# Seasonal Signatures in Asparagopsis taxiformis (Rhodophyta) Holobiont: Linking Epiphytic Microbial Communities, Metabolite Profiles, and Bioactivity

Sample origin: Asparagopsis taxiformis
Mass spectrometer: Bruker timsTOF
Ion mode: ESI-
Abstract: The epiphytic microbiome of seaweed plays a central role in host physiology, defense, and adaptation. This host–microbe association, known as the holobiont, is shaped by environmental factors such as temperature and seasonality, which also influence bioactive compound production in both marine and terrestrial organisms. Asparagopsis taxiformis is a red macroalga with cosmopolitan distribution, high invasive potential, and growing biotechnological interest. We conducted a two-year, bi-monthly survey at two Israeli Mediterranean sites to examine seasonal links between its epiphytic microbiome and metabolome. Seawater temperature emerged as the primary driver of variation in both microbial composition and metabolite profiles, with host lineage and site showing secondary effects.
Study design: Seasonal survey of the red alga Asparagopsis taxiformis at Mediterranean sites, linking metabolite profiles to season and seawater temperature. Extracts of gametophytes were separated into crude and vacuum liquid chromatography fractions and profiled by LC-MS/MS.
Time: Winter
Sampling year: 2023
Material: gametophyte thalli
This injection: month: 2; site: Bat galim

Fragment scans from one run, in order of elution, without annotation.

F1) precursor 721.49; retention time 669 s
253.22 100, 249.19 87, 254.22 28, 313.29 27, 312.30 19,
126.91 16, 250.19 15, 251.20 14, 236.14 13, 311.30 13

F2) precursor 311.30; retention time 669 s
311.30 100

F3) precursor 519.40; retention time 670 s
473.39 100, 474.39 42, 475.38 14, 473.42 6, 457.36 6,
474.42 5

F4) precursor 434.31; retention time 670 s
337.31 100, 338.32 32, 339.32 8

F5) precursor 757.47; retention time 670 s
255.23 100, 757.47 75, 283.26 58, 251.19 52, 281.25 50,
709.63 44, 116.93 35, 221.16 32, 491.32 30

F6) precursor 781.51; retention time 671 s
249.19 100, 253.22 93, 250.19 28, 489.31 23, 254.22 19,
251.20 18, 721.49 13, 126.91 9, 485.28 7, 490.31 7

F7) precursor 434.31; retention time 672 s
337.31 100, 338.32 25, 337.22 6, 356.14 5, 312.28 5

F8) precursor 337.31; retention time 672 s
337.31 100, 336.33 2, 337.29 1, 336.26 1

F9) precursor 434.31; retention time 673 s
337.31 100, 338.32 26, 312.29 9

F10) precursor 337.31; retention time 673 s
337.31 100

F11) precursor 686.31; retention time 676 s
641.57 100, 126.91 33, 642.57 20, 478.28 12

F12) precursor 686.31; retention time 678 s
641.57 100, 126.90 29, 642.58 18, 641.54 14, 312.30 13,
456.27 12

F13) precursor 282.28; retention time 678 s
281.25 100

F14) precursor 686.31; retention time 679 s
641.57 100, 312.29 57, 642.58 49, 126.91 37, 313.30 24,
627.57 23

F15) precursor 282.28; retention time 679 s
128.47 100, 282.27 87

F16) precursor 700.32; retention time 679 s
641.57 100, 312.29 59, 642.58 30, 516.29 24, 476.28 14,
227.20 13

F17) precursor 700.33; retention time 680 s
312.29 100, 641.58 92, 642.57 28, 476.28 27, 496.28 14,
392.22 14

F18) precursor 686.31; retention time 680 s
641.57 100, 642.57 37, 264.99 33, 312.29 27, 130.94 21,
476.26 21

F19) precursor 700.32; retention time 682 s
641.57 100, 312.29 77, 642.58 33, 264.99 19, 496.28 18,
476.28 14, 126.91 13

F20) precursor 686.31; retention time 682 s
641.58 100, 126.90 31, 642.57 30, 312.29 21, 476.27 17

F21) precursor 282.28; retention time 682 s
150.99 100

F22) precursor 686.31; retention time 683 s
312.29 100, 641.57 79, 312.28 53, 642.58 24, 305.00 19

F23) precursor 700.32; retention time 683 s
312.29 100, 641.57 86, 642.58 37, 313.30 10, 476.28 10,
313.28 9, 517.29 8, 314.30 8, 456.27 8, 540.27 8

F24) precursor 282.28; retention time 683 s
281.25 100

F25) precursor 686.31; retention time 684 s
641.57 100, 534.30 26, 312.29 25, 516.30 20, 313.29 18,
642.58 16

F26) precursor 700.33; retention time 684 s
312.29 100, 641.57 88, 642.57 32, 476.27 21, 496.28 18,
305.01 15, 313.29 15, 516.29 12

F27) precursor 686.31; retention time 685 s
641.58 100, 642.57 31, 312.29 25

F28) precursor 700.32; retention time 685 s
312.29 100, 641.58 52, 476.28 26, 496.28 18, 313.30 11,
642.57 10, 516.29 10

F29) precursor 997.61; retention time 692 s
937.59 100, 938.60 71, 301.22 37, 939.59 20, 635.37 14,
636.37 14, 681.34 13, 397.14 11, 379.13 10, 997.62 9

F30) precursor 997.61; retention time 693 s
937.59 100, 938.59 73, 301.22 26, 397.14 18, 681.35 16,
939.60 15, 635.37 14, 653.38 12, 682.35 12, 997.62 9

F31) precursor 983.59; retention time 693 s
937.59 100, 301.22 74, 938.59 68, 983.60 53, 255.23 27,
398.14 19, 939.60 17, 635.37 16, 379.13 15

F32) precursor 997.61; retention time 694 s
937.59 100, 938.58 29, 938.60 29, 939.60 16, 301.22 14,
699.36 8, 397.13 8, 681.35 7, 997.61 7, 653.38 7

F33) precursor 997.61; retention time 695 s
937.59 100, 938.60 39, 938.58 28, 301.22 25, 939.59 21,
255.23 19, 379.13 19, 397.14 19, 635.36 18, 681.35 15

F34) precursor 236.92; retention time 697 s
217.91 100

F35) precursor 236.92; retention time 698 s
216.91 100

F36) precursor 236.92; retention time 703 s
216.91 100

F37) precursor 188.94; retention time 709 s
126.91 100

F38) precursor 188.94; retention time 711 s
126.91 100, 188.93 6

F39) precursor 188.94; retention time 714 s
126.90 100

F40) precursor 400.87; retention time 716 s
294.90 100, 400.87 59

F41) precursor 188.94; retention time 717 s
126.91 100

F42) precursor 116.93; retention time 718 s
100.93 100, 116.93 52

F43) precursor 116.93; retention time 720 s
116.93 100, 100.93 60

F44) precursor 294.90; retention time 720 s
188.94 100, 206.95 18, 222.15 17

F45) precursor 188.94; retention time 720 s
126.91 100, 100.63 5

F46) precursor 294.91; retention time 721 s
188.94 100, 221.15 11

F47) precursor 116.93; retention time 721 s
116.93 100, 100.92 29

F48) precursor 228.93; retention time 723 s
188.94 100, 206.95 16, 122.97 6

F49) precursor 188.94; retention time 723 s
126.91 100

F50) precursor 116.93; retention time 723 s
116.93 100, 100.93 82

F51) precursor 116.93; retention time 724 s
116.93 100

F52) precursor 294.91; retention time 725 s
188.94 100, 206.95 31

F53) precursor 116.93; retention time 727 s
116.93 100, 100.93 47

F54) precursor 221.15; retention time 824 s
221.16 100, 156.95 47

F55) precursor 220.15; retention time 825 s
220.15 100, 205.12 55

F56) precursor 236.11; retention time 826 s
177.09 100

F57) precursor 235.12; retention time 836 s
235.12 100, 177.09 67

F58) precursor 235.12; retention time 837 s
235.12 100

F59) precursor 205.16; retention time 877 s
205.16 100, 205.18 5

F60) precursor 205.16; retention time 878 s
205.16 100, 134.04 7

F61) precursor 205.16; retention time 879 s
205.16 100

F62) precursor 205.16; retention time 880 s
205.16 100, 189.13 8

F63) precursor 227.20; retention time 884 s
227.20 100

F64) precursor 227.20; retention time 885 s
227.20 100, 188.94 39

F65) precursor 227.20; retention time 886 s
227.20 100, 188.94 19

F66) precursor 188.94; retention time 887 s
126.90 100, 188.94 17

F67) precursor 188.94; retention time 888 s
126.91 100, 188.94 8

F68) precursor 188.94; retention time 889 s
126.91 100

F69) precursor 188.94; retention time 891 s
126.91 100, 188.94 12, 162.96 8

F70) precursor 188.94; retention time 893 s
126.91 100, 188.94 20

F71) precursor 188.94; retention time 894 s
126.91 100

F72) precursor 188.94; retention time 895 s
126.91 100, 188.94 8

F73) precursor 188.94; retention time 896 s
126.91 100, 188.94 9

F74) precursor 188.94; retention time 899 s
126.91 100, 188.94 19
